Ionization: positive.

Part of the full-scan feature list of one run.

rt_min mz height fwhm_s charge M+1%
15.48 223.992 6.5e1 4 - -
15.48 505.248 3.0e1 7 - -
15.48 581.594 2.4e1 17 - -
15.48 555.563 2.4e1 3 - -
15.48 527.551 1.9e1 5 - -
15.48 229.147 1.6e1 8 - -
15.49 115.966 3.9e1 17 - -
15.49 630.604 3.6e1 12 - -
15.49 284.907 2.4e1 5 - -
15.51 578.561 5.4e1 4 - -
15.51 241.885 4.7e1 10 - -
15.51 138.981 3.4e1 10 - -
15.51 551.541 3.4e1 17 - -
15.51 648.644 3.1e1 5 - -
15.51 484.492 1.9e1 2 - -
15.51 494.813 1.7e1 6 - -
15.52 510.492 4.7e1 4 1 39
15.52 496.487 3.1e1 3 1 32
15.52 520.490 2.8e1 4 - -
15.52 508.286 2.6e1 4 - -
15.52 146.982 2.4e1 9 - -
15.52 140.961 2.2e1 3 - -
15.52 583.584 1.8e1 7 - -
15.53 510.507 4.9e1 18 - -
15.53 661.650 1.7e1 5 - -
15.53 645.628 1.7e1 4 - -
15.53 256.915 1.6e1 4 - -
15.53 672.651 1.6e1 5 - -
15.53 186.979 6.7e1 11 - -
15.53 634.625 3.7e1 9 - -
15.53 539.545 3.1e1 10 - -
15.53 650.660 2.7e1 11 - -
15.53 674.659 2.3e1 3 - -
15.53 413.271 2.2e1 9 - -
15.53 605.590 2.0e1 5 - -
15.53 541.558 1.9e1 10 - -
15.54 646.630 3.9e1 6 - -
15.54 624.639 3.1e1 9 - -
15.54 621.630 2.2e1 4 - -
15.54 482.470 2.2e1 10 - -
15.54 688.688 1.9e1 5 - -
15.54 541.547 1.8e1 6 - -
15.54 527.540 1.7e1 5 - -
15.54 301.145 1.6e1 15 - -
15.55 610.630 3.8e1 6 - -
15.55 581.599 2.7e1 5 - -
15.55 603.579 2.0e1 3 - -
15.55 715.201 1.9e1 9 - -
15.55 663.659 1.9e1 6 - -
15.55 100.960 1.7e1 4 - -
15.56 536.520 5.7e1 8 - -
15.56 141.989 4.9e1 5 - -
15.56 534.507 4.2e1 6 - -
15.56 620.613 4.2e1 18 - -
15.56 158.965 3.4e1 16 - -
15.56 525.521 2.9e1 13 - -
15.56 607.599 2.9e1 13 - -
15.56 551.533 2.8e1 6 - -
15.56 644.616 2.6e1 8 - -
15.56 453.794 1.9e1 3 - -
15.57 526.537 4.5e1 21 - -
15.57 608.619 4.4e1 4 - -
15.57 632.615 3.6e1 16 - -
15.57 241.890 3.5e1 4 - -
15.57 512.519 3.5e1 8 - -
15.57 551.544 3.0e1 5 - -
15.57 154.995 1.7e1 3 - -
15.58 142.991 3.8e1 6 - -
15.58 648.649 3.4e1 22 - -
15.58 600.554 2.7e1 4 - -
15.58 626.573 2.5e1 3 - -
15.58 484.498 2.2e1 4 - -
15.59 600.423 4.9e1 4 - -
15.59 617.425 4.6e1 7 - -
15.59 508.487 3.4e1 14 - -
15.59 579.576 2.9e1 7 - -
15.59 535.508 2.1e1 5 - -
15.59 140.966 2.7e1 5 - -
15.59 628.585 2.7e1 6 - -
15.59 339.347 2.0e1 3 - -
15.60 568.577 4.7e1 10 - -
15.60 383.270 2.7e1 3 - -
15.60 337.281 2.1e1 5 - -
15.60 570.599 1.7e1 5 - -
15.61 563.543 3.0e1 9 - -
15.61 163.994 2.5e1 8 - -
15.61 618.417 1.7e1 7 - -
15.61 313.911 1.7e1 4 - -
15.62 560.520 4.2e1 18 - -
15.62 633.631 2.7e1 4 - -
15.62 427.297 2.5e1 4 - -
15.62 556.580 1.9e1 5 - -
15.62 470.475 1.8e1 7 - -
15.62 528.557 1.6e1 3 - -
15.63 610.642 3.4e1 3 - -
15.63 575.550 2.0e1 5 - -
15.63 621.633 2.0e1 3 - -
15.63 514.526 1.9e1 9 - -
15.63 137.965 1.9e1 11 - -
15.63 511.512 1.9e1 7 - -
15.63 617.574 1.8e1 6 - -
15.63 714.684 1.8e1 4 - -
15.64 589.562 2.3e1 6 - -
15.64 572.515 2.2e1 11 - -
15.64 494.473 2.8e1 16 - -
15.64 573.396 2.8e1 7 - -
15.64 241.885 2.6e1 8 - -
15.64 686.659 2.0e1 5 - -
15.64 626.598 1.9e1 4 - -
15.64 453.788 1.9e1 6 - -
15.64 117.961 1.6e1 7 - -
15.64 229.139 1.6e1 6 - -
15.65 618.599 4.2e1 28 - -
15.65 581.583 3.1e1 6 - -
15.65 600.549 3.0e1 4 - -
15.65 565.561 2.9e1 6 - -
15.65 183.968 2.1e1 8 - -
15.66 604.584 5.4e1 20 - -
15.66 406.330 4.6e1 8 - -
15.66 638.660 3.1e1 8 - -
15.66 603.577 2.4e1 6 - -
15.66 661.638 1.7e1 4 - -
15.66 273.169 1.6e1 10 - -
15.66 663.670 1.6e1 4 - -
15.67 337.272 2.5e1 3 - -
15.67 649.647 2.1e1 5 - -
15.67 504.452 1.7e1 8 - -
15.68 526.534 4.5e1 6 - -
15.68 471.251 3.3e1 17 - -
15.68 617.432 3.0e1 4 - -
15.69 524.525 5.2e1 7 - -
15.69 622.634 4.1e1 9 - -
15.69 529.371 3.6e1 2 - -
15.70 578.565 6.8e1 11 - -
15.70 365.273 5.7e1 6 - -
15.70 512.513 3.1e1 6 - -
15.70 146.982 2.9e1 9 - -
15.70 577.551 2.6e1 10 - -
15.70 633.615 2.4e1 8 - -
15.70 561.518 2.1e1 4 - -
15.70 564.553 7.3e1 32 - -
15.70 538.536 6.6e1 18 - -
15.70 602.575 4.4e1 7 - -
15.70 607.605 3.4e1 15 - -
15.70 546.507 3.3e1 16 1 37
15.70 496.482 3.1e1 6 - -
15.70 140.961 2.7e1 10 - -
15.70 672.641 2.6e1 10 - -
15.70 619.604 2.3e1 5 - -
15.71 534.508 4.3e1 10 - -
15.71 427.306 2.3e1 5 - -
15.71 484.486 2.1e1 5 - -
15.71 500.520 1.8e1 5 - -
15.71 182.189 1.7e1 12 - -
15.72 562.538 6.4e1 35 - -
15.72 243.884 3.7e1 4 - -
15.72 670.624 1.9e1 5 - -
15.72 673.665 1.7e1 5 - -
15.73 552.552 7.0e1 22 - -
15.73 650.659 4.0e1 10 1 35
15.73 636.635 3.9e1 3 - -
15.73 660.650 3.5e1 5 - -
15.73 624.653 2.8e1 5 - -
15.73 569.592 2.2e1 5 - -
15.73 140.965 2.0e1 4 - -
15.73 677.684 1.9e1 3 - -
15.73 702.689 1.5e1 9 - -
15.74 140.998 4.5e1 6 - -
15.74 646.634 3.5e1 5 1 51
15.75 594.598 5.4e1 11 - -
15.75 548.520 5.1e1 35 - -
15.75 520.493 3.6e1 10 - -
15.75 555.574 2.7e1 7 - -
15.75 640.591 2.4e1 4 - -
15.75 575.530 2.0e1 6 - -
15.75 596.613 5.2e1 18 1 36
15.75 626.568 3.7e1 4 - -
15.75 715.195 1.9e1 8 - -
15.76 592.589 6.5e1 11 1 47
15.76 606.594 6.1e1 16 - -
15.76 550.536 6.1e1 24 1 55
15.76 576.551 5.8e1 26 - -
15.76 591.573 3.5e1 17 - -
15.76 529.381 3.4e1 4 - -
15.76 413.272 3.1e1 4 - -
15.76 567.577 3.0e1 12 - -
15.76 586.539 2.9e1 4 - -
15.76 496.491 2.9e1 6 - -
15.76 514.538 2.1e1 4 - -
15.76 355.196 2.0e1 3 - -
15.76 383.281 1.8e1 7 - -
15.76 678.695 1.7e1 5 - -
15.77 223.988 5.7e1 3 - -
15.77 634.626 4.6e1 14 - -
15.77 485.341 4.2e1 7 - -
15.77 588.551 3.8e1 24 - -
15.77 338.342 3.4e1 8 - -
15.77 356.186 3.0e1 4 - -
15.77 609.615 2.2e1 3 - -
15.78 354.199 7.8e1 4 - -
15.78 140.995 5.5e1 21 - -
15.78 618.593 4.8e1 5 - -
15.78 406.337 4.4e1 5 - -
15.78 560.526 4.4e1 3 - -
15.78 582.597 3.7e1 18 1 46
15.78 614.560 3.0e1 6 1 63
15.78 628.590 2.9e1 7 - -
15.78 702.377 2.5e1 3 - -
15.78 427.303 1.8e1 4 - -
15.79 352.194 8.2e1 4 - -
15.79 552.551 7.7e1 30 - -
15.79 143.961 6.1e1 25 - -
15.79 632.620 4.3e1 8 - -
15.79 498.500 3.6e1 5 - -
15.79 581.593 3.4e1 4 - -
15.79 512.509 3.2e1 6 - -
15.79 676.673 2.7e1 3 - -
15.79 609.627 2.7e1 9 - -
15.79 635.638 2.6e1 8 - -
15.79 422.173 1.7e1 5 - -
15.80 564.548 7.9e1 7 - -
15.80 540.549 5.9e1 24 - -
15.80 648.638 4.4e1 5 - -
15.80 539.544 2.5e1 7 - -
15.80 158.970 2.3e1 4 - -
15.80 623.629 2.0e1 5 - -
15.80 102.129 1.8e1 12 - -
15.81 568.577 5.6e1 7 - -
15.81 223.991 5.5e1 13 - -
15.81 561.525 2.1e1 6 - -
15.81 510.508 4.2e1 8 - -
15.81 115.968 2.3e1 10 - -
15.81 524.413 2.1e1 8 - -
15.81 698.657 1.6e1 5 - -
15.81 621.435 1.6e1 3 - -
15.81 504.444 1.5e1 3 - -
15.82 646.635 4.3e1 3 - -
15.82 492.464 2.1e1 5 - -
15.82 555.579 1.9e1 3 - -
15.82 505.254 1.5e1 6 - -
15.83 638.658 3.6e1 7 - -
15.83 484.484 2.1e1 6 - -
15.83 663.662 1.9e1 8 - -
15.84 496.482 3.3e1 4 - -
15.84 561.514 3.2e1 4 - -
15.84 549.520 2.4e1 6 - -
15.84 482.458 2.0e1 4 - -
15.85 441.312 6.6e1 7 - -
15.85 554.572 5.7e1 25 - -
15.85 243.890 3.2e1 6 - -
15.85 241.888 2.7e1 6 - -
15.85 301.148 2.3e1 3 - -
15.86 636.647 4.3e1 6 - -
15.86 650.672 3.2e1 3 - -
15.86 672.637 2.5e1 4 - -
15.86 229.143 2.1e1 7 - -
15.86 533.487 1.6e1 6 - -
15.86 524.519 5.3e1 16 1 44
15.86 644.616 3.4e1 21 - -
15.86 551.537 3.4e1 5 - -
15.86 569.583 2.6e1 8 - -
15.86 583.595 2.5e1 8 - -
15.86 715.200 2.4e1 12 - -
15.86 617.428 2.4e1 8 - -
15.86 523.505 2.2e1 15 - -
15.86 499.514 1.7e1 6 - -
15.86 182.190 1.7e1 3 - -
15.86 587.547 1.6e1 4 - -
15.87 618.603 5.6e1 10 - -
15.87 560.528 4.2e1 6 - -
15.87 567.567 3.1e1 6 - -
15.87 142.986 3.0e1 6 - -
15.87 658.645 2.6e1 4 - -
15.87 338.348 2.5e1 5 - -
15.87 542.568 2.4e1 20 - -
15.87 466.442 1.8e1 5 - -
15.87 514.536 1.6e1 8 - -
15.88 592.588 6.7e1 5 - -
15.88 526.532 5.0e1 10 - -
15.88 498.507 3.0e1 12 - -
15.88 572.536 2.2e1 3 - -
15.89 380.211 7.5e1 3 - -
15.89 378.212 6.0e1 3 - -
15.89 382.202 5.6e1 4 - -
15.89 579.565 4.4e1 2 - -
15.89 186.980 3.7e1 3 - -
15.89 337.181 3.5e1 5 - -
15.89 534.502 3.4e1 3 - -
15.89 563.542 2.7e1 7 - -
15.89 145.958 2.6e1 8 - -
15.89 541.552 2.1e1 3 - -
15.89 509.496 1.8e1 9 - -
15.89 407.174 1.6e1 2 - -
15.89 136.024 1.5e1 3 - -
15.90 602.565 4.8e1 15 - -
15.90 636.649 4.7e1 4 - -
15.90 522.507 4.6e1 22 - -
15.90 553.552 3.1e1 18 - -
15.90 405.170 2.4e1 5 - -
15.90 611.626 2.4e1 4 - -
15.90 504.436 1.8e1 4 - -
15.90 528.559 1.8e1 10 - -
15.91 590.571 6.7e1 27 - -
15.91 574.537 4.8e1 27 - -
15.91 637.640 2.7e1 5 - -
15.91 688.671 2.1e1 6 - -
15.91 702.686 2.1e1 2 - -
15.91 530.471 1.9e1 3 - -
15.91 184.987 7.0e1 19 - -
15.91 554.564 5.3e1 17 - -
15.91 588.555 4.6e1 27 - -
15.91 539.536 3.2e1 15 - -
15.91 537.521 2.7e1 9 - -
15.91 666.702 2.5e1 7 - -
15.91 101.507 2.2e1 4 - -
15.91 570.599 2.1e1 7 - -
15.92 144.984 6.6e1 41 - -
15.92 564.551 6.6e1 34 - -
15.92 608.614 5.9e1 26 - -
15.92 634.635 5.5e1 26 - -
15.92 523.361 3.0e1 3 - -
15.92 649.647 2.7e1 4 - -
15.92 647.643 1.9e1 3 - -
15.92 470.486 1.6e1 4 - -
15.93 580.584 7.9e1 44 - -
15.93 606.596 6.5e1 6 - -
15.93 593.588 4.1e1 9 - -
15.93 614.569 4.1e1 9 - -
15.93 560.522 3.2e1 3 - -
15.93 158.965 3.1e1 28 - -
15.93 640.579 2.9e1 11 - -
15.94 632.607 4.7e1 9 - -
15.94 628.588 3.5e1 6 - -
15.94 512.529 2.9e1 4 - -
15.94 672.649 2.6e1 8 - -
15.94 637.652 2.5e1 5 - -
15.94 442.319 2.2e1 6 - -
15.94 215.129 1.9e1 7 - -
15.95 630.605 3.7e1 13 - -
15.95 624.647 3.7e1 4 - -
15.95 496.489 3.5e1 17 - -
15.95 508.489 3.4e1 6 - -
15.95 529.384 1.7e1 5 - -
15.96 568.583 5.7e1 58 - -
15.96 622.627 5.0e1 8 - -
15.96 662.658 3.7e1 24 - -
15.96 565.559 3.5e1 8 - -
15.96 609.629 3.0e1 6 - -
15.96 229.143 1.9e1 4 - -
15.96 615.577 1.8e1 5 - -
15.97 576.549 6.1e1 12 - -
15.97 243.885 2.7e1 11 - -
15.97 572.526 2.2e1 6 - -
15.97 145.955 2.1e1 5 - -
15.97 663.678 1.8e1 4 - -
15.97 521.489 1.7e1 7 - -
15.97 616.585 4.4e1 35 - -
15.97 676.672 2.7e1 11 - -
15.97 485.352 2.6e1 7 - -
15.97 652.663 2.5e1 3 - -
15.97 615.404 2.3e1 4 - -
15.98 600.415 7.8e1 4 1 51
15.98 538.532 6.1e1 4 - -
15.98 524.524 4.7e1 6 - -
15.98 602.568 4.3e1 5 - -
15.98 540.548 4.3e1 10 - -
15.98 577.563 2.7e1 4 - -
15.98 631.601 2.2e1 6 - -
15.98 688.687 2.1e1 5 - -
15.98 484.489 2.1e1 10 - -
15.98 611.634 1.9e1 8 - -
15.98 511.521 1.6e1 4 - -
15.99 599.417 6.3e1 4 - -
15.99 536.520 5.8e1 17 - -
15.99 551.539 3.8e1 11 - -
15.99 520.486 3.3e1 24 - -
15.99 645.613 2.5e1 6 - -
15.99 457.300 2.3e1 5 - -
16.00 397.292 5.6e1 12 - -
16.00 441.310 4.8e1 6 - -
16.00 634.622 4.2e1 5 - -
16.00 650.662 3.9e1 37 - -
16.00 560.516 3.5e1 5 - -
16.00 542.551 3.2e1 5 - -
16.00 273.167 2.4e1 6 - -
16.00 145.962 2.2e1 8 - -
16.00 311.096 1.9e1 4 - -
16.01 549.532 2.3e1 4 - -
16.01 407.271 2.1e1 3 - -
16.01 182.193 1.6e1 8 - -
16.02 590.566 6.8e1 11 - -
16.02 619.607 5.5e1 6 - -
16.02 389.268 5.5e1 3 - -
16.02 690.694 2.5e1 10 - -
16.02 574.531 4.1e1 7 - -
16.02 275.280 3.8e1 4 - -
16.02 642.605 3.3e1 4 - -
16.02 553.552 2.5e1 4 - -
16.02 556.580 2.4e1 7 - -
16.02 561.536 2.0e1 6 - -
